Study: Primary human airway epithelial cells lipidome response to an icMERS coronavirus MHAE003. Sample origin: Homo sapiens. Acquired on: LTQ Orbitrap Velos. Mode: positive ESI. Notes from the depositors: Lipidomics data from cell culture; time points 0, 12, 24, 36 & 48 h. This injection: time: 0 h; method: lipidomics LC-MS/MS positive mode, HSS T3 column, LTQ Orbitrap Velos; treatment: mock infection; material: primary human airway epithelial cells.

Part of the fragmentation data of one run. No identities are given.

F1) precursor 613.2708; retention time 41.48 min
596.6318; 342
595.7199; 723
594.7936; 351
580.3694; 81
569.5734; 119
557.3648; 93
555.6740; 91
553.7569; 77
550.6682; 79
537.6660; 87
529.6145; 84
489.6951; 304
488.7165; 646
374.2743; 87
358.2621; 1000
357.2957; 720
356.3731; 787
355.2564; 364

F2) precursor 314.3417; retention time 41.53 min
298.1551; 63
297.3280; 1000
256.2176; 89
254.2317; 129
240.3012; 83
204.2449; 21
152.1615; 35
141.8331; 28
119.8506; 32
71.0874; 39

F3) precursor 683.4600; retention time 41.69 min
666.4888; 172
665.6204; 434
647.8624; 55
638.6958; 47
627.5211; 72
625.8589; 112
624.6873; 1000
623.9098; 104
619.7949; 48
608.9981; 50
563.8035; 64
559.7988; 44
505.5757; 49
449.4944; 49
429.3141; 83
384.4733; 52
383.4417; 66
370.6743; 140

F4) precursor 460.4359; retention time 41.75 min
443.5101; 157
442.5314; 304
441.8646; 29
425.4493; 48
414.7720; 36
404.3702; 125
403.3494; 28
402.4951; 29
401.2262; 51
400.0370; 26
397.3558; 59
375.6714; 24
131.0842; 1000
127.1204; 43
125.1597; 68
123.1330; 30
121.1555; 31
109.1455; 42

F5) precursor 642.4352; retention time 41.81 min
625.6382; 560
624.7376; 123
607.6362; 66
597.6992; 23
520.2325; 41
519.4885; 1000
501.5695; 371
413.4830; 114

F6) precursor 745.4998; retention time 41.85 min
666.1843; 27
604.5375; 47
513.7946; 28
463.2172; 79
461.2459; 36
460.2527; 38
406.2063; 47
405.2045; 33
341.2965; 93
340.2938; 107
339.2891; 101
300.0654; 28
287.2482; 50
286.2449; 141
285.2415; 123
185.0769; 108
184.0732; 1000
120.9661; 263

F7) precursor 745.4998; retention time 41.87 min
728.8411; 193
727.8387; 1000
709.8719; 157
687.5770; 349
686.6643; 340
685.7660; 322
669.7041; 146
647.7018; 166
604.8442; 477
603.8873; 205
461.4678; 654
460.4343; 673
459.4796; 343
407.4320; 203
406.3689; 453
405.3429; 386
309.3869; 185
184.1609; 256

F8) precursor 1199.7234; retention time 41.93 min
1182.8116; 194
1182.0908; 232
1163.8849; 281
1152.9647; 165
1146.2084; 169
1139.8859; 173
1087.5270; 165
1037.1531; 281
990.3036; 145
908.9994; 386
887.5702; 134
865.8102; 1000
839.8909; 175
838.9403; 186
790.6202; 351
782.2024; 116
735.8073; 116
665.7646; 115

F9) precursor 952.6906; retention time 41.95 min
935.9136; 208
935.1162; 25
559.5416; 22
531.4771; 22
515.6144; 36
487.5811; 35
255.3205; 1000
227.8773; 52
227.2377; 662

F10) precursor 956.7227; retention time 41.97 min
939.9485; 1000
938.8580; 553
896.8766; 79
896.0643; 58
871.9712; 59
836.8834; 63
729.7733; 92
685.7748; 154
519.6102; 85
475.3852; 76
403.4677; 153
387.4170; 535
359.4039; 555
315.3565; 100
299.3228; 400
271.2472; 365
253.2990; 59
229.2801; 69

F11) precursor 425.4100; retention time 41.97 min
417.6634; 407
407.3464; 399
397.4211; 472
325.9738; 405
321.3737; 414
317.1215; 383
272.1478; 401
162.8906; 470
160.9141; 348
153.1382; 658
151.1438; 375
137.1317; 529
123.1169; 938
115.0108; 365
109.1012; 888
101.1406; 450
97.1013; 1000
92.0190; 378

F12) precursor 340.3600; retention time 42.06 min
324.2853; 140
295.3689; 177
285.3094; 1000
269.2635; 205
268.3080; 138
210.1533; 121
166.1282; 152
158.1873; 126
150.1513; 202
142.0823; 118
95.1255; 176

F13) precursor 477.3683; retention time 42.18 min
460.4262; 227
459.5562; 1000
458.4881; 103
433.3633; 34
432.5253; 52
431.6636; 27
421.5011; 87
419.4548; 114
403.4955; 27
402.4917; 23
401.3566; 28
393.4601; 44
363.3908; 26
355.3972; 24
295.3348; 36
277.2759; 23
207.2639; 21
137.1029; 26

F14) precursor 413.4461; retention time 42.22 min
366.3771; 344
353.3610; 126
353.2585; 107
310.3094; 359
302.1469; 132
301.1407; 1000
274.9848; 89
207.8102; 91
195.1534; 100
189.0152; 221
175.8483; 86
171.0052; 107
120.1331; 77
111.0439; 151

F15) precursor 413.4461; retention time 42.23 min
394.6571; 360
381.6797; 115
379.1951; 117
356.7162; 131
354.3851; 270
351.1348; 132
350.4078; 214
343.6697; 177
341.3774; 214
325.4031; 247
313.3830; 333
302.3774; 401
301.2989; 1000
233.2224; 108
227.1726; 138
175.1901; 110
133.1709; 108
129.1016; 123

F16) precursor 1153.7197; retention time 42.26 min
1135.9927; 1000
1095.9669; 252
1087.6808; 259
1070.3420; 215
1066.9073; 218
1037.1566; 231
997.3333; 265
947.0286; 238
841.0791; 258
838.9719; 213
819.8654; 286
816.8889; 203
805.8140; 594
791.8295; 233
791.1072; 407
789.7806; 366
775.5933; 209
737.7610; 243

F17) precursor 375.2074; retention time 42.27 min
375.2079; 1000
319.1455; 696
263.0829; 171

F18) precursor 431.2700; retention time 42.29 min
376.1654; 73
375.3779; 1000

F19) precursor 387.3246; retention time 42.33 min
369.4429; 75
331.3431; 46
219.2460; 91
217.2722; 43
202.0186; 42
201.1981; 1000
173.1699; 77

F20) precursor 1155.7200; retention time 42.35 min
1138.9331; 194
1137.9027; 1000
1102.1184; 387
1069.5775; 171
1064.9065; 276
1053.6964; 212
1047.8347; 171
1035.8232; 332
1019.3406; 314
1012.7975; 192
901.4993; 190
886.8575; 205
882.0024; 186
843.7061; 332
835.8114; 215
807.9198; 738
789.6814; 351
678.5717; 172

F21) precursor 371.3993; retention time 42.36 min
371.4041; 156
343.3731; 22
329.0062; 52
326.3420; 21
310.9969; 66
301.3290; 42
285.0103; 24
268.9489; 63
196.0392; 42
195.0357; 1000
159.0149; 23
118.9833; 28
116.9679; 217

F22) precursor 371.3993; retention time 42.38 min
356.0543; 83
355.2188; 1000
354.2654; 66
353.3488; 261
343.6773; 167
335.3785; 28
330.9289; 24
330.2749; 52
329.2099; 701
311.2746; 95
302.9239; 23
295.2799; 159
287.3067; 30
283.2957; 34
269.3227; 52
195.1482; 179
177.1960; 44
161.1726; 36

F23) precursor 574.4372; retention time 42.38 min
566.1406; 72
557.6204; 191
556.6393; 388
555.7803; 143
542.7264; 113
538.3245; 71
529.6766; 101
516.7949; 101
511.5714; 92
489.5080; 63
487.4376; 871
461.5308; 111
339.4215; 335
337.4045; 1000
319.3631; 362
312.3300; 170
311.3592; 494
238.2766; 86

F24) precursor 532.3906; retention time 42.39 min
487.3330; 523
431.2709; 1000
375.2081; 706

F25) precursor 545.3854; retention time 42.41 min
537.9053; 88
529.5770; 994
528.6187; 560
527.6784; 212
511.5952; 66
510.7596; 89
501.5475; 54
490.5801; 52
489.4875; 87
488.4532; 97
487.4776; 1000
486.5661; 74
483.5202; 90
388.7213; 43
348.4091; 40
306.3428; 35
233.9771; 39
221.2076; 124

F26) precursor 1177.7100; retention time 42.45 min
1177.7070; 78
1159.6974; 30
1133.7191; 88
886.6127; 1000
885.6103; 429
884.6081; 158
724.5602; 31

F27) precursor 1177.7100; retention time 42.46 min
1160.0455; 53
1134.0371; 21
887.6312; 55
886.8822; 1000
885.9210; 446
884.9128; 151

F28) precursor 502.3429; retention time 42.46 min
502.3445; 40
446.2819; 333
390.2191; 1000
334.1567; 123
264.2686; 146

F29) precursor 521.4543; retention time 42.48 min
504.6699; 246
491.6786; 288
490.8430; 78
489.6706; 41
463.5210; 74
395.4604; 38
264.3250; 1000
253.2212; 44
237.3019; 875
219.2502; 191
212.1212; 30
211.2558; 520
195.1888; 79
153.1775; 31
151.1794; 31
135.1130; 69
123.1568; 87
109.0921; 81

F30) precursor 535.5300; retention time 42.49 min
527.1149; 21
519.1945; 1000
517.6064; 250
503.2611; 324
490.5182; 146
489.6795; 39
480.4600; 24
479.3969; 408
475.6660; 48
423.4528; 47
313.3547; 56
299.3270; 63
297.2824; 24
281.0974; 196

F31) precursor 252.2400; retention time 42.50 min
248.0297; 79
235.9901; 61
235.2260; 1000
224.1978; 102
217.1940; 51
211.0885; 75
209.1056; 51
207.1882; 155
190.9186; 47
182.8532; 55
169.0939; 73
167.2095; 48
125.1208; 143
82.9107; 125

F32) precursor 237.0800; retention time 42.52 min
237.0829; 136
195.0358; 1000
152.9891; 23
134.9785; 84
116.9680; 530

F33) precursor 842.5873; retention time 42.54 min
786.3983; 114
730.3358; 42
482.2356; 521
481.2319; 483
464.2237; 38
463.2193; 42
384.2590; 333
383.2553; 298
370.1870; 78
369.1805; 151
362.2768; 392
361.2734; 408
227.2020; 57
195.0027; 54
184.0729; 1000
176.9903; 32
120.9660; 320
110.8961; 33

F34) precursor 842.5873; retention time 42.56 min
825.6920; 70
824.7692; 1000
808.8362; 441
806.7909; 70
786.6522; 290
785.6854; 30
782.5536; 32
728.7780; 80
688.6989; 35
657.7739; 729
482.3946; 925
481.3652; 807
463.4904; 48
461.4536; 30
384.4660; 62
383.4078; 39
363.4498; 62
184.1493; 52

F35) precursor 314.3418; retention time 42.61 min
297.3576; 1000
240.8322; 82
138.9390; 139
137.0899; 39
117.1210; 152
110.1399; 53
99.0965; 68
97.9359; 57
81.1165; 33

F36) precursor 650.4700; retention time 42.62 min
642.2974; 63
639.5223; 140
633.7529; 605
632.6749; 1000
614.7663; 80
607.6087; 129
605.8046; 79
594.4981; 363
593.6658; 100
592.4963; 150
590.5858; 100
587.6361; 152
576.7324; 65
574.6791; 159
521.6674; 938
336.0460; 64
184.9331; 82
184.1367; 682

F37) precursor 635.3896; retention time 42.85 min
635.3853; 124
579.3228; 345
523.2606; 221
513.3127; 30
457.2497; 1000
429.2187; 102
401.1873; 850
373.1565; 44
345.1252; 158
161.0960; 42

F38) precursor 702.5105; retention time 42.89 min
685.6432; 37
684.7938; 101
642.6092; 38
590.7028; 135
545.6887; 25
364.4126; 48
339.3790; 26
184.8338; 59
184.0893; 1000

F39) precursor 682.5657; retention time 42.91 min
664.9792; 21
637.7603; 50
520.7057; 313
504.7208; 159
503.5574; 26
502.6963; 1000
490.6947; 41
256.3078; 25

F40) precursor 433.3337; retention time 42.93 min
416.3601; 310
397.6535; 171
376.6901; 92
370.1314; 81
323.1615; 575
322.1610; 151
321.2103; 656
307.3648; 667
293.2978; 770
289.3522; 867
276.1517; 160
275.2451; 1000
274.2984; 139
149.1322; 155
141.1176; 732
137.0259; 73
127.1438; 938
123.1248; 89

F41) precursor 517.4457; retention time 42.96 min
502.5597; 117
405.4375; 1000
363.4411; 148

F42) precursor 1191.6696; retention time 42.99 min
1191.6709; 50
1147.6953; 22
900.5797; 427
542.2993; 507
534.1118; 20
452.2685; 28
440.2679; 23
394.2625; 24
392.2469; 31
380.2469; 132
321.0493; 114
279.0386; 296
261.0278; 1000
201.0065; 22
170.9963; 57

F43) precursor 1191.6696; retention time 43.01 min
1174.0116; 154
900.8303; 1000
882.8535; 46
780.7947; 93
762.7944; 30
662.5533; 41
542.4343; 268
380.3345; 32

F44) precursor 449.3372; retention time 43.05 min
440.9774; 185
433.3480; 257
432.6645; 489
430.7126; 665
414.5091; 124
405.7187; 196
403.6754; 149
393.4759; 1000
389.6664; 257
373.3816; 141
365.4443; 273
363.4322; 111
305.2426; 158
283.3103; 156
281.2995; 265
197.2187; 134
179.1918; 160
139.1354; 165

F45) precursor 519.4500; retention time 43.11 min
504.6574; 466
503.6759; 1000
501.7303; 76
445.6661; 68

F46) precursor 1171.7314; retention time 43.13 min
1156.0323; 377
1154.3525; 625
1114.8650; 1000
1087.6545; 559
1071.6924; 746
1050.7255; 523
995.8074; 340
939.0438; 659
928.9889; 376
888.7281; 620
839.0620; 401
824.1647; 688
821.8931; 390
761.8290; 407
753.7908; 359
752.6213; 413
516.2931; 348
374.4190; 408

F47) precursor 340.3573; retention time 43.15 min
325.2184; 95
323.3973; 356
322.3801; 1000
311.3266; 32
306.6693; 33
297.0487; 39
283.2838; 56
282.3453; 175
278.2406; 32
266.3126; 318
256.2856; 66
200.2273; 54
150.1921; 29
135.1609; 50
130.1500; 49
124.1020; 35
122.1402; 29
111.0160; 99

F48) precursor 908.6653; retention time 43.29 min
891.8021; 1000
890.1880; 39
823.7432; 42
709.7433; 34
681.7123; 47
665.6721; 30
637.7112; 20
573.8077; 27
559.5608; 55
531.5110; 85
515.5602; 116
497.5878; 29
487.5001; 107
425.4572; 25
409.4447; 30
387.4565; 41
255.9478; 359

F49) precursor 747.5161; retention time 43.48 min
564.4658; 37
463.2198; 49
185.0769; 124
184.0731; 1000
124.9999; 21

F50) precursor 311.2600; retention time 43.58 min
293.2913; 619
275.3431; 248
251.3175; 58
237.2884; 1000
219.2674; 775
189.1858; 65
165.1935; 97
163.1695; 132
153.1487; 61
149.1936; 194
139.1607; 61
137.1764; 176
135.1179; 364
123.1533; 169
121.1316; 193
111.1434; 100
107.1473; 76
81.1004; 99

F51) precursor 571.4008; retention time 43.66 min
563.2857; 125
554.4909; 380
553.6304; 1000
552.7443; 409
535.6652; 69
528.5438; 155
527.6003; 238
526.8275; 100
525.5696; 66
515.5432; 309
513.4133; 92
512.6526; 92
511.5658; 93
507.8788; 77
497.5424; 79
495.7776; 79
372.4275; 78
371.4040; 165

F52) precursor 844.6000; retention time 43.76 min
659.5988; 59
562.4932; 152
488.1306; 39
483.2425; 40
482.2350; 71
284.0226; 162
283.0191; 907
264.2724; 39
255.2311; 79
228.2036; 89
227.2007; 338
200.1758; 38
199.1693; 152
184.0732; 1000
171.1355; 38
146.9819; 57
120.9665; 68
95.0854; 57

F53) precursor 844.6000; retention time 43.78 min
827.9124; 70
826.8271; 679
810.8422; 180
808.8976; 79
759.8320; 47
730.7531; 134
724.7841; 58
703.6532; 42
698.7786; 50
690.7634; 65
659.8231; 1000
584.8300; 100
562.6415; 82
516.4460; 41
483.4868; 52
479.4987; 42
284.1031; 39
283.1536; 111

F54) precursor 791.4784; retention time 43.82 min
774.8701; 46
773.8285; 195
772.8527; 38
619.8044; 42
607.5818; 64
606.7915; 1000
605.8063; 135
481.4606; 149
464.4157; 163
463.4380; 934
453.3839; 115
436.4216; 120
435.4052; 908

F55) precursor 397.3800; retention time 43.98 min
381.3528; 151
380.4389; 1000
369.6536; 752
367.7231; 141
365.6573; 270
362.8051; 184
362.0489; 123
361.3943; 394
354.6696; 304
312.2445; 237
185.0212; 147
154.1695; 109
111.9534; 113

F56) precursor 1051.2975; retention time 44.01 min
1033.4580; 1000
1005.8252; 302
966.7870; 543
965.9576; 373
964.6577; 716
950.3876; 470
935.9862; 291
933.5935; 419
921.7925; 321
895.8474; 333
889.8057; 397
769.6108; 307
755.6788; 505
703.6901; 511
699.6387; 306
693.0197; 319
656.6309; 321
323.3786; 382

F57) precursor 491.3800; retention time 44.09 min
483.0054; 39
474.5117; 107
473.5509; 1000
472.7161; 91
463.5108; 69
461.5259; 48
459.3322; 25
435.4279; 40
434.8009; 39
432.5228; 20
431.4802; 115
428.2167; 25
417.4351; 39
403.4286; 43
365.3807; 24
233.2593; 23
195.2013; 24
123.0792; 51

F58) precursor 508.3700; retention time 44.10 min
490.6849; 1000
489.9832; 86
472.6569; 143
462.6766; 42
448.4935; 30
315.9524; 36
315.1386; 316

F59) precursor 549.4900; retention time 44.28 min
541.2665; 35
532.6025; 21
531.6982; 245
530.8401; 33
513.8159; 21
494.5701; 21
493.4649; 1000
491.7440; 21
437.3983; 20
266.1494; 23
211.2423; 109

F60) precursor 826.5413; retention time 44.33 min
809.6406; 188
808.7076; 1000
792.8500; 129
790.8827; 41
783.8505; 32
769.0907; 36
767.6720; 93
766.6537; 40
749.8331; 40
741.7756; 55
739.7966; 99
713.9529; 42
641.7307; 288
632.7184; 40
522.4863; 42
504.5823; 31
184.9529; 84
184.0825; 983

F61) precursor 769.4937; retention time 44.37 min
751.6473; 126
460.1629; 25
459.3590; 1000
457.3511; 32
431.3483; 895
333.4035; 25
311.3516; 62

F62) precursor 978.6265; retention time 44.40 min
816.8137; 970
654.6920; 352
636.7600; 23
493.3025; 56
491.7675; 40
475.2693; 38
473.6588; 35
264.9271; 58
264.3043; 1000
228.2874; 23

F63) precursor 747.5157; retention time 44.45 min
736.0597; 127
730.7939; 299
729.7418; 1000
711.7552; 308
702.8348; 144
689.8698; 204
688.8245; 246
687.8289; 191
649.8832; 123
623.8112; 167
606.7722; 158
562.7361; 483
561.7216; 169
465.4344; 167
339.4032; 563
311.3060; 241
185.1832; 146
184.1430; 854

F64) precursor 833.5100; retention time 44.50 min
816.6416; 138
815.7324; 515
799.8508; 124
775.9391; 154
774.8820; 130
746.9287; 253
648.8192; 403
573.6548; 682
572.7207; 172
551.7305; 349
549.7944; 184
504.2973; 217
356.2749; 648
355.1537; 610
285.1816; 184
284.0564; 546
283.1240; 1000
281.2659; 156

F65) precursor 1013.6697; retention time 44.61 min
1004.9130; 415
996.1205; 817
977.9436; 455
971.1592; 455
956.2324; 852
953.4979; 684
951.6478; 612
950.9016; 861
947.4232; 607
938.0001; 397
893.8278; 806
877.8202; 1000
859.8258; 491
856.8303; 666
851.8484; 862
634.5404; 397
583.5115; 505
423.2142; 516

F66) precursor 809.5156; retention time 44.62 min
735.4099; 31
724.4974; 27
665.4188; 23
626.5229; 26
541.4191; 46
311.2935; 40
284.2656; 31
283.2639; 82
255.2316; 77
227.1993; 39
185.0767; 126
184.0730; 1000
146.9813; 91
133.0864; 21
124.9999; 30

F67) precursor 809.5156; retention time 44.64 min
801.3794; 339
800.6576; 478
792.6564; 193
791.7550; 757
778.8511; 136
775.9041; 109
773.7065; 108
750.5959; 1000
735.6510; 122
724.7385; 581
686.9132; 106
668.8748; 159
624.7437; 318
499.4670; 144
483.4178; 104
481.2693; 172
445.3438; 131
184.1671; 333

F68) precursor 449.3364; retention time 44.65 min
433.2975; 403
432.5201; 621
430.7173; 402
407.5016; 438
393.4019; 1000
375.4395; 208
365.4311; 253
363.3388; 125
177.1967; 149
163.1765; 138
151.1272; 424
139.1322; 164
123.0964; 943

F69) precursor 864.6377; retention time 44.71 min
847.8639; 301
847.0400; 58
805.8291; 33
515.5745; 35
487.4601; 41
256.0594; 43
255.3087; 1000
228.0457; 23
227.2648; 706

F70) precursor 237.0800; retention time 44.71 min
237.0831; 61
195.0359; 1000
152.9891; 28
134.9785; 102
116.9680; 855

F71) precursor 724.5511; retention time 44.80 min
707.6427; 37
706.8308; 177
665.6439; 276
625.8096; 23
583.7478; 126
541.6461; 69
390.4185; 507
364.4236; 246
361.4014; 121
335.3850; 140
184.7774; 129
184.1011; 1000

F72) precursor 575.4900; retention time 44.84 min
557.6282; 114
517.6808; 39
368.3879; 25
339.3962; 61
320.3840; 20
318.3426; 25
315.3853; 350
314.3727; 1000
313.3911; 730
244.2991; 62
243.2787; 47
177.1911; 23

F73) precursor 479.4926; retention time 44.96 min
460.6944; 60
443.5277; 52
434.4247; 255
422.6636; 21
406.6757; 24
140.1621; 1000

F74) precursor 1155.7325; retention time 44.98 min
1139.1333; 714
1138.1226; 871
1137.1656; 601
1126.4901; 391
1121.0162; 555
1055.1801; 348
997.1504; 332
985.5146; 245
900.8083; 1000
878.9031; 440
784.0040; 248
765.6893; 253
757.0562; 367
666.8074; 258
507.4501; 279
461.1464; 301
454.3795; 222
403.2828; 305
